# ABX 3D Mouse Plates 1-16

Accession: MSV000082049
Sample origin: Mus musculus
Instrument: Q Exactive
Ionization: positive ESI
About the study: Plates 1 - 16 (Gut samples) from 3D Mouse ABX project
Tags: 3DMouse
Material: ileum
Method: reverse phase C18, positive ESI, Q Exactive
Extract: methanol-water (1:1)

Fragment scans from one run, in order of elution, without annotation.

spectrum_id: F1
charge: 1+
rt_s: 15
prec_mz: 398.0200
mz: [97.028, 126.022, 136.062, 148.004, 166.002, 184.012, 191.033, 209.044, 250.093, 273.005, 273.987, 291.016, 292.018, 398.022]
ab: [36, 73, 90, 541, 33, 101, 43, 36, 93, 406, 32, 1000, 94, 66]

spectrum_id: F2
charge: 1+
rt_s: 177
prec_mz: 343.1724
mz: [70.065, 238.778, 325.162, 343.172]
ab: [108, 64, 543, 1000]

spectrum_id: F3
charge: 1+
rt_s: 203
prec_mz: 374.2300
mz: [89.063, 108.146, 356.222, 374.233]
ab: [28, 27, 120, 1000]

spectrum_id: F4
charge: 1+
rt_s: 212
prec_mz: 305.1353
mz: [60.046, 63.943, 123.044, 155.055, 175.076, 185.134, 287.163, 305.136]
ab: [47, 50, 91, 53, 94, 64, 230, 1000]

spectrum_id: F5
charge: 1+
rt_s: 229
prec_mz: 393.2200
mz: [106.924, 167.855, 352.229, 352.272, 375.214]
ab: [142, 128, 167, 179, 1000]

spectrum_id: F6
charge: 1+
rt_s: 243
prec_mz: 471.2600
mz: [70.065, 96.018, 97.026, 156.039, 169.047, 188.028, 237.110, 269.135, 315.008, 337.160, 393.189, 425.215, 471.256]
ab: [81, 528, 146, 127, 188, 83, 301, 1000, 82, 110, 137, 528, 118]

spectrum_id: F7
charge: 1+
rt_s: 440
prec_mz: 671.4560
mz: [101.999, 317.179, 318.184, 319.193, 335.190, 337.204, 343.155, 571.460]
ab: [20, 1000, 32, 278, 188, 255, 29, 28]

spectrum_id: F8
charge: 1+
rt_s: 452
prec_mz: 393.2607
mz: [280.321, 319.194, 337.203, 393.261]
ab: [11, 146, 107, 1000]

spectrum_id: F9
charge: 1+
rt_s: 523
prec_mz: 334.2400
mz: [52.731, 53.413, 96.553, 96.968, 109.703, 117.715, 163.428, 166.516, 177.758, 193.667, 334.243]
ab: [142, 128, 151, 159, 151, 139, 150, 176, 146, 138, 1000]

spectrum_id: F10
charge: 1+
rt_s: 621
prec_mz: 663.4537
mz: [57.070, 82.935, 327.079, 340.949, 355.345, 383.141, 404.784, 439.203, 495.265, 496.267, 551.328]
ab: [129, 48, 262, 58, 52, 490, 61, 784, 1000, 107, 117]

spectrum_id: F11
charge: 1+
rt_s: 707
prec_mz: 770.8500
mz: [90.977, 158.964, 226.952, 227.955, 294.938, 362.926, 430.915]
ab: [497, 621, 1000, 21, 32, 145, 42]

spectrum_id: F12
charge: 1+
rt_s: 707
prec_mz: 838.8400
mz: [90.977, 158.964, 226.952, 227.955, 294.939, 362.926, 430.913]
ab: [410, 519, 1000, 24, 44, 179, 96]

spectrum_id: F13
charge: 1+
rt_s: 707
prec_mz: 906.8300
mz: [90.977, 158.964, 226.952, 227.955, 294.940, 362.927, 430.914]
ab: [427, 507, 1000, 23, 29, 178, 111]

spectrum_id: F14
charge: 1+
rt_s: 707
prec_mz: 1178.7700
mz: [90.977, 91.926, 158.964, 226.952, 271.866, 362.928, 430.916, 482.159, 498.898, 1133.103]
ab: [417, 47, 385, 1000, 22, 144, 87, 26, 32, 28]

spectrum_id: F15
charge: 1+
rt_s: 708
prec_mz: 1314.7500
mz: [65.905, 65.909, 90.977, 158.964, 159.888, 226.952, 264.062, 272.987, 294.944, 362.927, 430.913, 798.846, 1051.216, 1132.778]
ab: [42, 48, 252, 457, 57, 1000, 54, 81, 61, 80, 106, 82, 62, 67]
